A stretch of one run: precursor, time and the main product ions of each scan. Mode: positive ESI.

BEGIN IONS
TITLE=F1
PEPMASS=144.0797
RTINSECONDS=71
144.0788 100
118.0806 7
84.9602 7
95.0868 5
116.9810 5
126.0574 3
END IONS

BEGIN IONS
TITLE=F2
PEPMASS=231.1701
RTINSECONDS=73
231.1716 100
132.1003 32
86.0975 24
227.1730 19
179.0970 16
180.0992 16
133.1087 15
210.0178 15
117.0666 15
141.0658 14
185.1651 14
198.9686 14
110.0521 11
207.0158 11
221.0191 11
84.0768 11
203.1518 11
166.1073 10
188.0690 9
187.9202 6
END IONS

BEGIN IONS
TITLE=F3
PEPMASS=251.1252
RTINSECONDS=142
251.1262 100
209.7796 13
91.0563 12
109.1012 12
120.1026 12
130.0843 11
157.1001 11
132.0996 10
186.0350 10
216.9065 10
84.0813 10
120.0828 9
147.1123 9
190.1115 9
103.0524 8
173.0110 8
221.1673 8
208.1011 8
159.0926 7
86.0960 6
189.0926 6
233.1193 6
241.1360 6
228.1893 5
168.0490 4
END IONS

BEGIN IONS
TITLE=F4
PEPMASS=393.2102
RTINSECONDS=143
393.2104 100
120.0810 18
116.0739 15
110.0680 14
185.1633 14
217.0896 10
216.0840 9
86.0951 9
384.2121 7
201.1212 7
324.1739 7
338.0942 7
373.2340 6
391.1481 6
96.0793 6
166.0885 6
234.1460 6
111.0447 6
154.0744 6
161.1074 6
211.0856 6
261.1673 6
348.8827 6
113.1120 5
182.0787 5
185.0793 5
308.1282 5
322.1176 5
END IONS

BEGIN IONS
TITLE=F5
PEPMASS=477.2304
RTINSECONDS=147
477.2301 100
86.0973 34
374.1276 14
84.0796 11
116.0688 11
120.0698 10
159.0934 10
251.1012 10
224.0748 9
80.0473 7
200.1316 7
212.0974 7
214.1205 7
216.1643 7
108.0462 7
199.1160 7
110.0739 7
319.1439 7
177.1148 6
189.0530 6
122.0647 6
130.0637 6
263.0389 6
309.6671 6
138.0313 6
228.9953 6
337.2579 6
344.1695 6
END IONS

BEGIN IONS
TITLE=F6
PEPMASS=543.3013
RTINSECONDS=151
89.0598 100
133.0843 100
543.2982 88
155.0752 52
175.0950 48
541.2592 47
99.0437 37
86.0950 34
305.1628 34
173.0813 26
131.0732 24
411.2223 24
507.4957 23
87.0418 22
199.1132 22
136.0793 21
261.1313 20
177.1183 19
400.1666 19
81.0330 19
408.1237 18
185.1626 18
143.0747 17
221.1333 17
316.2283 17
129.0988 17
361.0888 16
508.7192 16
END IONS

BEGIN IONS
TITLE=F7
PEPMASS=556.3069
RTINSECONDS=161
89.0589 100
133.0835 76
87.0425 45
177.1104 35
437.2349 30
243.1234 26
393.2068 26
305.1561 24
331.1773 23
217.1029 20
261.1277 20
173.0728 17
99.0399 16
481.2707 16
84.0422 16
111.0432 14
244.1194 14
503.2497 14
134.0907 12
287.1557 12
201.1328 11
83.0477 10
107.0690 9
217.0335 9
137.0598 9
415.2094 9
175.0973 8
349.1787 8
END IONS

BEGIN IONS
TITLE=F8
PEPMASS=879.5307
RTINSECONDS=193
373.2732 100
355.2648 93
309.2565 26
374.2764 20
391.2906 20
356.2633 16
337.2566 13
229.1560 10
171.1145 8
147.1173 8
227.1812 8
241.1978 8
395.2604 6
145.1026 6
471.2428 6
203.1430 6
215.1855 6
337.2231 5
239.1776 5
185.1302 5
433.3331 5
173.1295 4
319.2357 4
683.0823 4
161.1295 4
265.9894 4
326.0761 4
159.1186 4
END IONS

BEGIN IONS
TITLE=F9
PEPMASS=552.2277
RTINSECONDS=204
413.2375 100
529.2160 79
511.2000 72
431.2466 61
414.2415 52
395.2287 39
493.1911 32
471.3090 28
547.2288 28
513.1978 25
195.1202 22
531.2144 22
105.0683 20
187.1541 19
432.2489 19
512.2233 15
225.1014 13
449.2379 13
95.0847 13
217.1035 13
255.0513 13
301.0793 13
147.1102 12
187.0557 12
240.0565 12
295.1163 12
389.2039 12
371.1588 12
END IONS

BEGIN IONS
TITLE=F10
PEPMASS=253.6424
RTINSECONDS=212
233.1298 100
242.1363 83
235.1145 31
107.0820 25
144.0936 24
188.0780 24
224.1219 21
177.0459 21
244.1394 19
184.1244 18
165.1305 16
241.1136 16
187.1087 16
197.0989 16
232.1129 15
190.0888 14
208.1374 14
209.9784 14
229.1357 14
243.1247 14
249.0415 13
234.8051 12
247.0301 12
184.0677 11
211.1566 11
251.1433 11
141.0650 10
END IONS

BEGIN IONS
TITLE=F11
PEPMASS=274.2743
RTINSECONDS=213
274.2759 100
88.0745 10
172.0691 6
201.0941 5
253.1456 5
220.1331 4
190.0942 4
205.2042 4
107.0878 4
244.1408 4
264.1425 4
205.0657 3
128.9824 3
254.2132 3
165.0401 3
118.0625 3
264.0888 3
91.0542 2
102.0875 2
157.0990 2
256.2657 2
159.1151 2
END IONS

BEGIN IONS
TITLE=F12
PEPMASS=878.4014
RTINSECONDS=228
308.1258 100
309.1282 18
326.1375 15
593.2622 13
594.2576 5
END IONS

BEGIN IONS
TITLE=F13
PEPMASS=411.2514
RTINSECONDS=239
411.2531 100
209.1407 6
93.0720 5
182.1080 5
225.1716 5
374.2321 5
133.1015 5
196.1258 5
129.0713 4
223.1472 4
229.1562 4
119.0838 4
121.1013 4
147.0665 4
161.1010 4
258.2322 4
349.2903 4
217.1855 4
157.1014 3
215.1352 3
283.0622 3
372.2649 3
292.0449 3
331.2274 3
83.0834 3
226.1689 3
321.1179 3
239.0993 3
END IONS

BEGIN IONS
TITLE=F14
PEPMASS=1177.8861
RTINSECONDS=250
357.2786 100
358.2814 23
375.2891 20
785.5931 14
786.5942 8
275.2007 5
END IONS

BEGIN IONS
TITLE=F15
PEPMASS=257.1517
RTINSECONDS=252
234.1372 100
225.1324 60
246.1450 22
109.0999 21
216.1291 20
95.0825 18
91.0536 13
164.0761 13
255.0865 12
79.0522 11
93.0688 11
235.1403 10
201.1282 10
198.1081 9
255.1467 9
147.1154 9
217.0745 9
167.1066 8
227.8222 8
177.0820 8
157.0706 8
179.0757 8
147.0529 8
143.0871 7
190.0855 7
108.0866 7
183.0908 7
244.1465 7
END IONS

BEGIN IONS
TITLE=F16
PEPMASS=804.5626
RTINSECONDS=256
413.2652 100
415.2816 74
357.2782 18
414.2687 15
416.2850 13
608.4203 12
433.2955 10
447.2423 7
449.2620 7
431.2458 7
608.9231 6
358.2839 6
467.2721 6
607.4164 5
408.3086 4
END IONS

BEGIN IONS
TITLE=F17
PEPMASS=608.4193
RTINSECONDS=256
357.2772 100
447.2417 68
431.2467 66
449.2528 40
413.2364 36
432.2513 30
411.2626 26
429.2307 26
247.1707 25
410.2516 19
467.2718 17
427.2169 16
448.2464 15
403.2658 15
412.2690 15
465.2544 14
430.2335 13
147.1188 13
209.1559 13
355.2514 13
411.7525 12
358.2794 11
433.2571 11
421.2736 10
339.2673 10
93.0677 9
450.2616 9
375.1583 9
END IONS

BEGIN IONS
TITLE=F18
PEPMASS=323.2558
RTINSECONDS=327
323.2547 100
265.2528 14
97.0967 10
266.2542 7
167.1415 7
247.2449 7
83.0835 6
109.1026 6
223.2534 6
135.1132 6
185.1527 5
181.1547 5
171.1378 5
283.2581 5
107.0865 4
81.0660 4
85.1021 4
248.2436 4
97.0636 4
196.1871 4
157.1282 4
88.0838 3
205.1896 3
139.1098 3
172.1388 3
199.1668 3
136.1231 3
209.1829 3
END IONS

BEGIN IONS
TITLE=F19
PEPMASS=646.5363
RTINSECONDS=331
346.2711 100
324.2890 18
347.2731 16
325.2943 7
345.2382 7
END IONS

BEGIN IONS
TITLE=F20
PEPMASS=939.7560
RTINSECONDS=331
339.2193 100
357.2313 90
639.4859 86
375.2407 34
640.4882 30
321.2107 28
358.2336 19
340.2210 14
376.2418 5
345.2389 5
359.2461 4
642.4911 4
END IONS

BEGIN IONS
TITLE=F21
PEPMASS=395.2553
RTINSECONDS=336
395.2512 100
367.6514 10
155.0169 9
312.0985 9
135.1112 9
200.1592 9
319.1212 8
265.2484 8
261.2294 7
86.0991 7
375.2911 7
335.1649 6
341.2188 6
164.9653 5
95.0479 5
323.2764 4
END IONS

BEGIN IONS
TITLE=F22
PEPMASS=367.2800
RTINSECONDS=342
367.2812 100
365.2678 25
347.2958 12
294.3036 10
365.3350 9
133.0914 6
199.0992 6
294.3535 6
138.0888 6
302.8299 5
296.3197 3
END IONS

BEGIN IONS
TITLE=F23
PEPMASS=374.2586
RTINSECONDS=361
374.2550 100
263.2360 46
337.2059 29
197.1231 22
149.0077 22
107.0839 20
95.0870 16
179.1889 15
151.1010 14
183.1424 13
167.0320 12
257.0998 12
91.0516 11
131.0022 10
133.1007 10
313.0750 10
334.0549 10
355.2520 8
161.1292 8
319.0147 8
207.1744 7
263.1834 7
141.1242 6
266.2699 5
END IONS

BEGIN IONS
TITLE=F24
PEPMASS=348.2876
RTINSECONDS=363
348.2848 100
252.8837 4
END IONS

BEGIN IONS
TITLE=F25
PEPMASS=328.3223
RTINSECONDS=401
328.3238 100
311.2911 27
312.2903 10
285.2750 9
227.2124 8
219.0960 8
121.0511 7
310.2906 7
81.0681 6
85.0993 6
165.0788 6
96.0899 6
97.0651 6
199.1769 5
131.0904 5
263.8946 5
326.3664 5
167.0686 5
263.2273 5
298.8668 5
275.0764 4
279.2236 4
207.0982 4
280.2357 4
326.1641 3
END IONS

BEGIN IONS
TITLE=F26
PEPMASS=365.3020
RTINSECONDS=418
365.3016 100
363.2864 15
347.3149 3
219.0379 2
138.0514 2
205.0549 2
245.2226 2
251.1268 2
237.1117 2
207.1097 2
243.2270 2
303.2245 2
312.3084 2
318.2061 2
346.1456 2
305.1251 1
325.1223 1
348.2926 1
228.1644 1
163.0722 1
357.1991 1
181.0576 1
235.1027 1
311.2869 1
265.2693 1
275.0947 1
362.3286 1
269.8725 1
END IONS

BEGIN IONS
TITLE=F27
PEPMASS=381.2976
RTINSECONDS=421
174.9897 100
176.9907 63
339.1758 61
140.9795 60
149.0092 60
337.1734 59
189.0087 51
203.0214 48
150.9611 44
155.0019 44
197.0392 44
259.0888 44
270.1146 44
274.8699 44
263.0991 43
162.9684 41
179.0912 41
139.0047 39
144.9882 39
131.0014 36
251.1315 36
181.0008 35
379.2465 35
185.0095 33
187.0542 32
193.0482 32
157.0139 31
169.0324 31
END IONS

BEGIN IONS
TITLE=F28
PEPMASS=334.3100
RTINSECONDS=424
334.3124 100
98.0562 11
91.0746 10
82.0719 9
123.1197 9
278.0916 8
95.0414 6
END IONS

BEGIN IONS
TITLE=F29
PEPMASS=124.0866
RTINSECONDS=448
124.0855 100
84.0563 15
END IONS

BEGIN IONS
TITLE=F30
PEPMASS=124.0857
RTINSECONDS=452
124.0849 100
84.0578 6
115.9626 3
END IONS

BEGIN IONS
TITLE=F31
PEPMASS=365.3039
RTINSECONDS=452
365.3030 100
363.2829 12
363.3137 6
235.0978 5
273.2543 4
179.0631 4
219.1064 4
END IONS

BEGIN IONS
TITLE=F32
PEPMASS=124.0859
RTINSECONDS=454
124.0871 100
83.0584 7
106.0625 4
END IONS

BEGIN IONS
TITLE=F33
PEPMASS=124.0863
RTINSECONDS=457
124.0862 100
84.9456 4
END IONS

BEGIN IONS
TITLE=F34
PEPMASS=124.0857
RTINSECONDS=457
124.0873 100
83.0601 10
END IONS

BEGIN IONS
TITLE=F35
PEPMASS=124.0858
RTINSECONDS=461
124.0860 100
83.0566 4
END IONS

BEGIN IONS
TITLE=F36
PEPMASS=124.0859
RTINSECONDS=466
124.0863 100
100.0083 6
END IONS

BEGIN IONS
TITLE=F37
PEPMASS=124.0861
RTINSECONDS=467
124.0853 100
107.0424 5
END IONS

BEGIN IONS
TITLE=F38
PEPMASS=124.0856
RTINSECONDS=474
124.0852 100
83.0563 25
END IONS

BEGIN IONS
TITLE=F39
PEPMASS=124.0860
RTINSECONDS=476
124.0857 100
84.0420 5
END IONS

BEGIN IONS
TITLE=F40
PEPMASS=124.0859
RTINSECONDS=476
124.0863 100
83.0607 18
END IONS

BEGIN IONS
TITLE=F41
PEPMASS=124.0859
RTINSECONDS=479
124.0855 100
83.0603 13
END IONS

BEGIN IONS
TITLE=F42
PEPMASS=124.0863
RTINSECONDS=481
124.0867 100
107.0658 5
END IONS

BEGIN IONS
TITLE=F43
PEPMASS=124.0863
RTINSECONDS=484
124.0867 100
123.0909 13
123.9590 6
124.0350 5
123.0580 4
END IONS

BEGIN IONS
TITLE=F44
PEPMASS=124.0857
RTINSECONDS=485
124.0866 100
106.0668 6
END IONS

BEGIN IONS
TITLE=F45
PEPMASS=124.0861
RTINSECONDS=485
124.0853 100
124.5311 5
END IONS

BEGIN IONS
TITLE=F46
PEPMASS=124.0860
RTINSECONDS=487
124.0877 100
83.0559 13
END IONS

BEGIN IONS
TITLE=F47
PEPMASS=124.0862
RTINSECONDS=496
124.0858 100
83.0586 11
END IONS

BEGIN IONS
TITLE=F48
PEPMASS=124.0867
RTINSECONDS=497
124.0866 100
124.0336 17
123.0916 13
END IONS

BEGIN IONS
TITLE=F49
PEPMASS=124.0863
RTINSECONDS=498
124.0863 100
83.0595 8
END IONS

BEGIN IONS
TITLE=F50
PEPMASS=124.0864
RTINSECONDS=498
124.0857 100
107.0588 4
END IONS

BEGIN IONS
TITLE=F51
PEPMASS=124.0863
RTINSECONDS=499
124.0850 100
84.0430 5
END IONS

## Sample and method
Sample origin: Homo sapiens
Mass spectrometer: maXis
Method: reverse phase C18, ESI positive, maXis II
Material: feces
Clinical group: liver cirrhosis
Extract: methanol-water (1:1)
Data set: twin study
Keywords: fecal, NAFLD, twins
